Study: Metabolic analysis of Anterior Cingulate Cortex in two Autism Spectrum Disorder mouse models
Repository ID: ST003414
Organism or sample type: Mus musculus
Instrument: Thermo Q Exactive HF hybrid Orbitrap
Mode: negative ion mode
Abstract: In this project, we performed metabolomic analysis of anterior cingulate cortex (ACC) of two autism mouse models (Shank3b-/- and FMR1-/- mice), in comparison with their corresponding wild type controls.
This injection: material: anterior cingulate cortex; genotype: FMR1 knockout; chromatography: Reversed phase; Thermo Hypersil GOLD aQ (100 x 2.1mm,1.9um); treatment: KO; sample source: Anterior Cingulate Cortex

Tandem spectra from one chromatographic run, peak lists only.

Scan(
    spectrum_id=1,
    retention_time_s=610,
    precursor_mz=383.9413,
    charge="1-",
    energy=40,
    msms=[(59.014, 1.00), (67.101, 0.18), (77.941, 0.16), (193.963, 0.24), (235.975, 0.22), (267.133, 0.20), (318.947, 0.19)]
)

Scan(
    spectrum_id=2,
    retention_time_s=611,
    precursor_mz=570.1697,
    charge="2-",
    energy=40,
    msms=[(114.179, 0.84), (116.396, 0.93), (127.230, 0.83), (147.351, 0.75), (170.921, 0.72), (172.204, 0.76), (251.190, 0.87), (592.931, 1.00), (906.801, 0.86)]
)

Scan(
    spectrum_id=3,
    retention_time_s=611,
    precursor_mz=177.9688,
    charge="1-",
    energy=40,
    msms=[(55.060, 0.03), (59.014, 1.00), (87.895, 0.03), (90.924, 0.04), (110.993, 0.03), (128.054, 0.03), (145.973, 0.04), (151.953, 0.04), (160.118, 0.03)]
)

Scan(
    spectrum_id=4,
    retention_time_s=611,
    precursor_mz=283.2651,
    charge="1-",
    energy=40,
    msms=[(70.815, 0.01), (283.265, 1.00)]
)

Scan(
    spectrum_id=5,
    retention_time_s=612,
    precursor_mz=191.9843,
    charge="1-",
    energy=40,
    msms=[(59.014, 1.00), (86.794, 0.03), (93.401, 0.03), (97.365, 0.02), (107.926, 0.04), (142.942, 0.03)]
)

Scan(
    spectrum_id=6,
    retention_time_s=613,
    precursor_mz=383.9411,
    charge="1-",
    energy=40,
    msms=[(59.014, 1.00), (193.963, 0.20), (235.973, 0.48), (332.305, 0.21)]
)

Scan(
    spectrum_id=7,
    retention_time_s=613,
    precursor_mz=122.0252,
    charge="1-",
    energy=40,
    msms=[(66.035, 0.34), (71.894, 0.11), (87.885, 0.09), (94.030, 0.88), (122.025, 1.00)]
)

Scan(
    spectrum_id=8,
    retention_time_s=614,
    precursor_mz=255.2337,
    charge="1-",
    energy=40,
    msms=[(63.808, 0.01), (255.234, 1.00)]
)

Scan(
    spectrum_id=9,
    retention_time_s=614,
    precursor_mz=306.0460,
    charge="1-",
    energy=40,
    msms=[(73.079, 0.29), (73.083, 0.26), (174.025, 0.64), (175.021, 0.84), (288.035, 1.00), (302.288, 0.40), (306.048, 0.32)]
)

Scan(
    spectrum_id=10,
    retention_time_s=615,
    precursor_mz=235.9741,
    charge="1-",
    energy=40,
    msms=[(59.014, 1.00), (60.017, 0.02), (191.985, 0.08), (208.951, 0.03), (235.974, 0.06)]
)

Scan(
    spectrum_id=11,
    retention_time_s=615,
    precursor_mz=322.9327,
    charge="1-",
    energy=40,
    msms=[(65.739, 0.31), (70.769, 0.37), (80.813, 0.31), (142.926, 1.00), (278.926, 0.39)]
)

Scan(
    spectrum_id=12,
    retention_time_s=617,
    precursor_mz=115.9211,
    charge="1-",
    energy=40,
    msms=[(99.926, 0.40), (100.926, 0.01), (115.921, 1.00)]
)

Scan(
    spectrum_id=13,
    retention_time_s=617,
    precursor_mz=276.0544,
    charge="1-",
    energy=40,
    msms=[(130.018, 1.00), (131.014, 0.96), (142.925, 0.21), (143.926, 0.22), (144.033, 0.31), (145.029, 0.42), (171.087, 0.18), (172.952, 0.15), (232.047, 0.27), (276.057, 0.37)]
)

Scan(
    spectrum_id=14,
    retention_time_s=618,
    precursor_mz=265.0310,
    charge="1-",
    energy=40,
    msms=[(68.093, 0.13), (131.014, 0.21), (133.009, 1.00), (142.925, 0.50), (200.171, 0.16), (221.024, 0.20), (265.030, 0.27)]
)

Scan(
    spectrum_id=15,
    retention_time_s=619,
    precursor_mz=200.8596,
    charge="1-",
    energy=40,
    msms=[(59.014, 0.04), (99.926, 1.00), (99.946, 0.01), (100.926, 0.03), (200.860, 0.67)]
)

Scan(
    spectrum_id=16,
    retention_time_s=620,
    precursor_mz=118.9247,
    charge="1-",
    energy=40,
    msms=[(99.926, 0.03), (101.924, 0.05), (101.930, 0.01), (118.925, 1.00)]
)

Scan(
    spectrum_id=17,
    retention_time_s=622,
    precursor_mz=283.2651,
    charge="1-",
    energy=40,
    msms=[(283.170, 0.01), (283.265, 1.00), (283.341, 0.01)]
)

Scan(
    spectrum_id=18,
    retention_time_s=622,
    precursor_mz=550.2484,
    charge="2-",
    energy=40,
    msms=[(123.315, 0.91), (179.489, 0.93), (379.625, 0.89), (395.103, 0.86), (495.712, 0.96), (840.646, 1.00)]
)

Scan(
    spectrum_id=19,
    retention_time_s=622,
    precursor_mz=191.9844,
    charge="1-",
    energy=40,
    msms=[(58.596, 0.03), (59.014, 1.00), (59.670, 0.03), (82.745, 0.03), (107.927, 0.04), (123.025, 0.03)]
)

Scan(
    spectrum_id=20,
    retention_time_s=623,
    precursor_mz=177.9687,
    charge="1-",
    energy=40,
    msms=[(59.014, 1.00), (71.674, 0.04), (76.976, 0.04), (89.633, 0.04), (136.463, 0.04)]
)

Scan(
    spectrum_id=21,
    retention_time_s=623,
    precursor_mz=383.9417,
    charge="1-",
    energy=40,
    msms=[(59.011, 0.20), (59.014, 1.00), (75.938, 0.23), (235.974, 0.30), (262.946, 0.24), (281.239, 0.21), (284.950, 0.23)]
)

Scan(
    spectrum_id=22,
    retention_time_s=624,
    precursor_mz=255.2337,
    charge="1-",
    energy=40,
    msms=[(116.929, 0.01), (255.234, 1.00)]
)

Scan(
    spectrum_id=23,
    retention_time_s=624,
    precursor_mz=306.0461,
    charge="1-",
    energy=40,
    msms=[(69.068, 0.23), (131.014, 0.32), (174.024, 1.00), (175.021, 0.72), (249.960, 0.22), (288.035, 0.71)]
)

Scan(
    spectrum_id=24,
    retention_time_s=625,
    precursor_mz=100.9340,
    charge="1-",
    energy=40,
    msms=[(68.998, 0.03), (100.934, 1.00)]
)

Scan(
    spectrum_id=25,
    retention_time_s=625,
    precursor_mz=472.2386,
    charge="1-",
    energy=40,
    msms=[(140.064, 0.42), (148.041, 0.32), (302.294, 1.00), (408.168, 0.43)]
)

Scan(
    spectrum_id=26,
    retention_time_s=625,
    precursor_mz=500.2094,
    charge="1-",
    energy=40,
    msms=[(129.964, 0.55), (194.894, 0.46), (246.746, 0.48), (287.985, 0.46), (306.076, 1.00), (356.881, 0.62), (421.018, 0.54), (497.836, 0.47)]
)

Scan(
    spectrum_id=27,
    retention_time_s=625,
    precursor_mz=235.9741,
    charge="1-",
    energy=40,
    msms=[(59.014, 1.00), (60.017, 0.02), (191.985, 0.08), (208.951, 0.03), (235.974, 0.05)]
)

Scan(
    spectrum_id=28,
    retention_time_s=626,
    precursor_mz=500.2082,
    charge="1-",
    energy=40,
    msms=[(88.077, 0.48), (143.046, 0.71), (156.180, 0.48), (192.161, 0.56), (306.077, 1.00), (370.292, 0.57)]
)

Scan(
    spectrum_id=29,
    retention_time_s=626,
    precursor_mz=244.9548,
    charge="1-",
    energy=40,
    msms=[(80.970, 0.02), (142.925, 1.00), (143.926, 0.08), (208.900, 0.02), (244.956, 0.55)]
)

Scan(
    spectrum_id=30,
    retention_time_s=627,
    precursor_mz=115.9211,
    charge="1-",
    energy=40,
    msms=[(99.926, 0.41), (100.926, 0.01), (115.921, 1.00)]
)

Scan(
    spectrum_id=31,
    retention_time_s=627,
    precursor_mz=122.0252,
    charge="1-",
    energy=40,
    msms=[(66.035, 0.38), (94.030, 1.00), (122.025, 0.85)]
)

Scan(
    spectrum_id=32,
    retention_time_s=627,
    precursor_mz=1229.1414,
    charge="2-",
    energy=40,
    msms=[(168.432, 0.07), (243.109, 0.08), (298.983, 0.07), (413.468, 0.08), (420.545, 0.08), (1220.628, 0.16), (1229.140, 1.00), (1417.789, 0.10), (1418.211, 0.10), (1856.712, 0.09)]
)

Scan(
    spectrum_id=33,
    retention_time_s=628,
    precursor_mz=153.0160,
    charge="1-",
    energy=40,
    msms=[(104.715, 0.06), (133.010, 1.00), (153.016, 0.20)]
)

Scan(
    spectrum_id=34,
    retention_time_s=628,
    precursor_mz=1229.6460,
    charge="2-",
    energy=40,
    msms=[(245.250, 0.08), (302.273, 0.09), (302.308, 0.08), (356.308, 0.09), (1229.634, 1.00)]
)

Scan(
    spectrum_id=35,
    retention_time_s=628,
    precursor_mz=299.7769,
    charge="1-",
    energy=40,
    msms=[(102.958, 0.23), (199.852, 1.00), (207.005, 0.19), (299.777, 0.70)]
)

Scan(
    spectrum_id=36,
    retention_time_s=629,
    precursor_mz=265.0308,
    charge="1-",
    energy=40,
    msms=[(57.932, 0.15), (64.949, 0.14), (131.014, 0.26), (133.009, 1.00), (142.925, 0.67), (220.904, 0.17), (265.031, 0.45)]
)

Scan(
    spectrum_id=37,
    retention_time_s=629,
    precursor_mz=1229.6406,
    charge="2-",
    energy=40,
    msms=[(227.561, 0.16), (257.389, 0.17), (299.572, 0.14), (405.999, 0.17), (1198.625, 0.18), (1229.640, 1.00), (1255.717, 0.17), (1392.501, 0.21)]
)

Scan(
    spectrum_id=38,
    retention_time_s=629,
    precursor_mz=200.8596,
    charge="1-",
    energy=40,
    msms=[(59.014, 0.04), (99.926, 1.00), (99.946, 0.02), (100.926, 0.03), (200.860, 0.67)]
)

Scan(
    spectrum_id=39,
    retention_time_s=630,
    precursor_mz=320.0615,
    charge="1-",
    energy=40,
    msms=[(81.913, 0.75), (107.575, 0.69), (108.682, 0.65), (239.945, 0.78), (263.638, 1.00), (302.048, 0.93)]
)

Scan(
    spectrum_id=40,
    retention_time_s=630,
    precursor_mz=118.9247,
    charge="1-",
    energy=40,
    msms=[(73.076, 0.01), (99.926, 0.03), (101.924, 0.05), (101.931, 0.01), (102.931, 0.01), (118.925, 1.00)]
)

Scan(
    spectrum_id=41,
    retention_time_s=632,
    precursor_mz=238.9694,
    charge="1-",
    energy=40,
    msms=[(59.014, 1.00), (111.988, 0.04), (116.929, 0.32), (118.925, 0.04), (176.896, 0.05), (194.907, 0.16), (205.885, 0.04)]
)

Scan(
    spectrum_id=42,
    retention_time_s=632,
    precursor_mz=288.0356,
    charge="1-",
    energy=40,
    msms=[(50.918, 0.31), (142.926, 0.55), (212.247, 0.28), (288.035, 1.00)]
)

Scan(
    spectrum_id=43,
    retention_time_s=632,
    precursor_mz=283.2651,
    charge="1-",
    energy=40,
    msms=[(283.191, 0.01), (283.265, 1.00), (283.360, 0.01)]
)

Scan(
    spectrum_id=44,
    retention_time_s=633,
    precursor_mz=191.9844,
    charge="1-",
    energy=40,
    msms=[(59.014, 1.00), (107.927, 0.04), (150.935, 0.04), (172.940, 0.03)]
)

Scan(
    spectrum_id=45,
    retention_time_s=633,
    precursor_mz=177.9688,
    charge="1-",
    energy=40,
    msms=[(52.320, 0.04), (59.014, 1.00), (69.808, 0.04), (91.921, 0.06), (147.677, 0.04)]
)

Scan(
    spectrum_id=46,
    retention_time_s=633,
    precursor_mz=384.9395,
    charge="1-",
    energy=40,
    msms=[(56.759, 0.30), (59.014, 1.00), (98.338, 0.29), (107.355, 0.30), (137.640, 0.32), (241.585, 0.30), (318.263, 0.30)]
)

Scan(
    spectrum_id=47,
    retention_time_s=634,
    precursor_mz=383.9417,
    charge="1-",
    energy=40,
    msms=[(59.014, 1.00), (160.080, 0.28), (173.940, 0.27), (175.990, 0.30), (235.975, 0.49), (289.080, 0.25)]
)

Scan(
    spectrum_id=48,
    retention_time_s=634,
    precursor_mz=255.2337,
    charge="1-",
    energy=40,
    msms=[(255.150, 0.01), (255.234, 1.00), (255.299, 0.01)]
)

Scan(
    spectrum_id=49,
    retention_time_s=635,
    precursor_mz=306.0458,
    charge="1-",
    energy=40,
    msms=[(61.934, 0.24), (74.024, 0.25), (131.014, 0.47), (131.872, 0.29), (174.025, 0.98), (175.021, 1.00), (265.988, 0.28), (288.036, 0.98)]
)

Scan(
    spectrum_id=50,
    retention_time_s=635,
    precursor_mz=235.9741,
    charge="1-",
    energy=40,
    msms=[(59.014, 1.00), (60.017, 0.02), (191.985, 0.08), (208.951, 0.03), (235.974, 0.05)]
)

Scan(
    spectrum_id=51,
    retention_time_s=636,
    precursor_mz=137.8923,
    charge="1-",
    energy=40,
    msms=[(73.072, 0.13), (126.837, 0.14), (137.892, 1.00)]
)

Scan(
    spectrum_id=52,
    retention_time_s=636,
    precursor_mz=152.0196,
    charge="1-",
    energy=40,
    msms=[(132.013, 1.00), (133.010, 0.36), (139.872, 0.06), (139.975, 0.06), (152.020, 0.23)]
)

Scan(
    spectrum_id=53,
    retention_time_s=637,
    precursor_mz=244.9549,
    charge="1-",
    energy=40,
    msms=[(108.085, 0.02), (142.925, 1.00), (143.926, 0.05), (244.955, 0.45)]
)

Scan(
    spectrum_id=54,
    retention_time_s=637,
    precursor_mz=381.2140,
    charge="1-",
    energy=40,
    msms=[(59.014, 1.00), (75.952, 0.55), (79.054, 0.54), (99.063, 0.62), (204.144, 0.50), (215.919, 0.57), (265.825, 0.60), (299.012, 0.69), (351.435, 0.64)]
)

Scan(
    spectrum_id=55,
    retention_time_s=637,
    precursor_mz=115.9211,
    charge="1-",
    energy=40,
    msms=[(99.926, 0.39), (99.947, 0.01), (100.926, 0.01), (115.921, 1.00)]
)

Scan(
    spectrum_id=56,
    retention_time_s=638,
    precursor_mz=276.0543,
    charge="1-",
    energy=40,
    msms=[(130.017, 1.00), (131.014, 0.90), (144.033, 0.47), (145.030, 0.34), (232.047, 0.32), (276.055, 0.67)]
)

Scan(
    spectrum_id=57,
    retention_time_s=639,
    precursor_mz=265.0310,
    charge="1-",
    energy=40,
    msms=[(73.973, 0.10), (81.989, 0.10), (131.014, 0.24), (133.010, 1.00), (142.925, 0.43), (207.149, 0.11), (247.022, 0.15), (265.032, 0.31)]
)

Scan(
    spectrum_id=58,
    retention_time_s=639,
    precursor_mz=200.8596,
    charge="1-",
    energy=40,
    msms=[(59.014, 0.04), (99.926, 1.00), (99.946, 0.02), (100.926, 0.04), (200.860, 0.73)]
)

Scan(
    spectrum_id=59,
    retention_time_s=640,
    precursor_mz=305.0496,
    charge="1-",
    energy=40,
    msms=[(62.884, 0.29), (149.131, 0.28), (157.084, 0.28), (173.028, 0.30), (174.025, 1.00), (175.021, 0.31), (287.040, 0.99)]
)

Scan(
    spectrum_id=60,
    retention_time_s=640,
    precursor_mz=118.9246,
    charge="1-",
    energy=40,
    msms=[(54.048, 0.01), (99.926, 0.02), (101.924, 0.04), (101.931, 0.01), (102.931, 0.01), (118.925, 1.00)]
)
